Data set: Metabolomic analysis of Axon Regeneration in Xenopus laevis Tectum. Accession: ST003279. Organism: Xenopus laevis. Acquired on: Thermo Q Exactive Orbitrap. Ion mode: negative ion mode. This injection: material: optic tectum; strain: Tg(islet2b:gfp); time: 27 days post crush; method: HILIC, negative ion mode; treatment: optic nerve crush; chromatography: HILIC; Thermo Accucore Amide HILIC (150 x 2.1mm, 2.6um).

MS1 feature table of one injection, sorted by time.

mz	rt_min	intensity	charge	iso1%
102.956	8.20	3.4e4	-	-
208.064	8.20	2.8e4	1	14
132.867	8.20	2.1e4	-	-
248.961	8.20	1.8e4	-	-
170.870	8.20	1.6e4	-	-
190.928	8.20	1.6e4	-	-
82.953	8.20	1.5e4	-	-
170.944	8.20	1.4e4	-	-
134.864	8.20	1.4e4	-	-
92.927	8.20	1.1e4	-	-
104.953	8.20	1.1e4	-	-
134.865	8.20	1.0e4	-	-
96.959	8.20	1.0e4	-	-
172.867	8.20	9.6e3	-	-
158.846	8.20	9.6e3	-	-
218.093	8.20	7.2e3	-	-
189.931	8.20	7.0e3	-	-
316.948	8.20	6.9e3	-	-
94.924	8.20	5.9e3	-	-
137.008	8.20	5.6e3	-	-
84.950	8.20	5.4e3	-	-
258.916	8.20	5.2e3	-	-
136.862	8.20	5.1e3	-	-
172.941	8.20	4.7e3	-	-
235.084	8.20	4.5e3	-	-
248.887	8.20	4.0e3	-	-
127.000	8.20	3.9e3	-	-
306.920	8.20	3.4e3	-	-
129.975	8.20	3.4e3	-	-
179.902	8.20	3.2e3	-	-
242.944	8.20	3.1e3	-	-
75.007	8.20	2.8e3	-	-
158.990	8.20	2.7e3	-	-
192.928	8.20	2.6e3	-	-
107.993	8.20	2.6e3	-	-
257.919	8.20	2.4e3	-	-
256.050	8.20	2.4e3	-	-
232.935	8.20	2.3e3	-	-
330.964	8.20	2.1e3	-	-
87.717	8.20	2.0e3	-	-
136.861	8.20	2.0e3	-	-
87.718	8.20	1.9e3	-	-
257.819	8.20	1.9e3	-	-
326.904	8.20	1.9e3	-	-
255.822	8.20	1.9e3	-	-
162.912	8.20	1.9e3	-	-
187.861	8.20	1.8e3	-	-
119.946	8.20	1.8e3	-	-
105.018	8.26	1.7e4	-	-
172.087	8.37	4.5e4	-	-
180.972	8.37	3.7e4	-	-
208.064	8.37	2.0e4	1	13
248.961	8.37	1.8e4	-	-
128.959	8.37	5.9e3	-	-
179.902	8.37	2.7e3	-	-
332.922	8.37	2.1e3	-	-
132.867	8.39	1.9e4	-	-
170.870	8.39	1.4e4	-	-
190.928	8.39	1.2e4	-	-
170.944	8.39	9.6e3	-	-
158.846	8.39	8.3e3	-	-
316.948	8.39	7.4e3	-	-
127.000	8.39	4.5e3	-	-
136.862	8.39	4.4e3	-	-
166.832	8.39	4.2e3	-	-
189.931	8.39	4.0e3	-	-
161.842	8.39	3.9e3	-	-
172.941	8.39	3.4e3	-	-
384.936	8.39	2.8e3	-	-
154.918	8.39	2.7e3	-	-
137.008	8.39	2.6e3	-	-
248.887	8.39	2.4e3	-	-
230.900	8.39	2.2e3	-	-
231.932	8.39	2.0e3	-	-
789.456	8.40	1.8e3	-	-
80.974	8.42	2.4e4	-	-
102.956	8.42	1.6e4	-	-
134.864	8.42	1.1e4	-	-
82.971	8.42	9.3e3	-	-
208.934	8.42	6.8e3	-	-
104.953	8.42	6.7e3	-	-
210.061	8.42	6.6e3	-	-
235.084	8.42	4.5e3	-	-
92.927	8.42	4.3e3	-	-
306.919	8.42	3.3e3	-	-
119.946	8.42	2.9e3	-	-
164.927	8.42	2.8e3	-	-
136.861	8.42	2.3e3	-	-
192.928	8.42	2.2e3	-	-
126.880	8.46	3.4e3	-	-
326.904	8.46	2.5e3	-	-
172.867	8.49	8.1e3	-	-
92.006	8.49	5.7e3	-	-
82.953	8.49	4.5e3	-	-
258.916	8.49	4.5e3	-	-
204.944	8.49	3.0e3	-	-
137.008	8.49	2.5e3	-	-
160.915	8.49	2.5e3	-	-
87.720	8.49	2.0e3	-	-
119.034	8.49	1.8e3	-	-
187.861	8.49	1.7e3	-	-
180.973	8.63	3.9e4	-	-
80.974	8.63	2.8e4	-	-
208.064	8.63	2.6e4	-	-
132.867	8.63	2.4e4	-	-
248.961	8.63	1.7e4	-	-
102.956	8.63	1.7e4	-	-
170.944	8.63	1.3e4	-	-
105.018	8.63	1.3e4	-	-
210.061	8.63	9.1e3	-	-
174.955	8.63	8.8e3	-	-
238.932	8.63	8.3e3	-	-
316.948	8.63	7.7e3	-	-
180.899	8.63	6.9e3	-	-
92.006	8.63	6.6e3	-	-
127.000	8.63	5.4e3	-	-
158.978	8.63	4.8e3	-	-
262.976	8.63	2.5e3	-	-
384.936	8.63	2.4e3	-	-
208.064	8.74	3.0e4	-	-
105.018	8.74	2.4e4	-	-
132.867	8.74	1.9e4	-	-
158.978	8.74	1.6e4	-	-
113.988	8.74	4.5e3	-	-
180.972	8.81	1.8e4	-	-
102.956	8.81	1.6e4	-	-
82.953	8.81	1.1e4	-	-
105.018	8.86	1.8e4	-	-
172.087	8.86	1.8e4	-	-
93.007	8.86	5.7e3	-	-
180.973	8.89	2.9e4	-	-
132.867	8.89	1.4e4	-	-
190.928	8.89	1.2e4	-	-
128.959	8.89	7.3e3	-	-
218.093	8.89	5.4e3	-	-
209.068	8.89	3.2e3	-	-
126.880	8.89	2.4e3	-	-
240.982	8.89	2.3e3	-	-
326.904	8.89	2.3e3	-	-
330.964	8.89	1.9e3	-	-
159.844	8.89	1.9e3	-	-
256.050	8.89	1.7e3	-	-
134.864	8.95	7.9e3	-	-
119.946	8.95	2.3e3	-	-
105.018	8.98	2.7e4	-	-
208.064	8.98	1.6e4	-	-
132.867	8.98	1.1e4	-	-
127.000	8.98	5.2e3	-	-
172.994	8.98	4.8e3	-	-
158.978	9.00	1.7e4	-	-
248.961	9.00	1.6e4	-	-
128.959	9.00	7.7e3	-	-
226.966	9.00	5.9e3	-	-
316.948	9.00	5.5e3	-	-
204.944	9.00	4.4e3	-	-
421.227	9.00	4.1e3	-	-
80.974	9.08	3.0e4	-	-
102.956	9.08	1.4e4	-	-
132.867	9.08	1.1e4	-	-
92.927	9.08	3.2e3	-	-
134.864	9.14	6.4e3	-	-
148.949	9.14	5.4e3	-	-
216.937	9.14	3.2e3	-	-
242.944	9.14	2.0e3	-	-
172.087	9.15	4.1e4	1	10
180.972	9.15	3.1e4	-	-
158.978	9.15	2.5e4	1	13
248.961	9.15	1.8e4	-	-
208.064	9.15	1.8e4	-	-
132.867	9.15	1.8e4	-	-
190.928	9.15	1.7e4	-	-
170.870	9.15	1.6e4	-	-
158.846	9.15	1.4e4	-	-
172.867	9.15	1.3e4	-	-
127.000	9.15	8.9e3	-	-
128.959	9.15	8.7e3	-	-
226.966	9.15	8.0e3	1	11
172.994	9.15	7.3e3	-	-
166.832	9.15	7.3e3	-	-
170.944	9.15	7.2e3	-	-
174.955	9.15	6.5e3	-	-
180.899	9.15	6.4e3	-	-
316.948	9.15	6.4e3	-	-
258.916	9.15	5.6e3	-	-
189.931	9.15	5.5e3	-	-
204.944	9.15	5.2e3	-	-
210.061	9.15	5.2e3	-	-
136.862	9.15	4.5e3	-	-
238.932	9.15	4.2e3	-	-
218.093	9.15	3.8e3	-	-
235.084	9.15	3.7e3	-	-
113.988	9.15	3.6e3	-	-
184.886	9.15	3.5e3	-	-
264.935	9.15	3.4e3	-	-
126.880	9.15	3.3e3	-	-
146.938	9.15	3.1e3	-	-
182.896	9.15	3.1e3	-	-
129.975	9.15	2.9e3	-	-
384.936	9.15	2.8e3	-	-
172.941	9.15	2.8e3	-	-
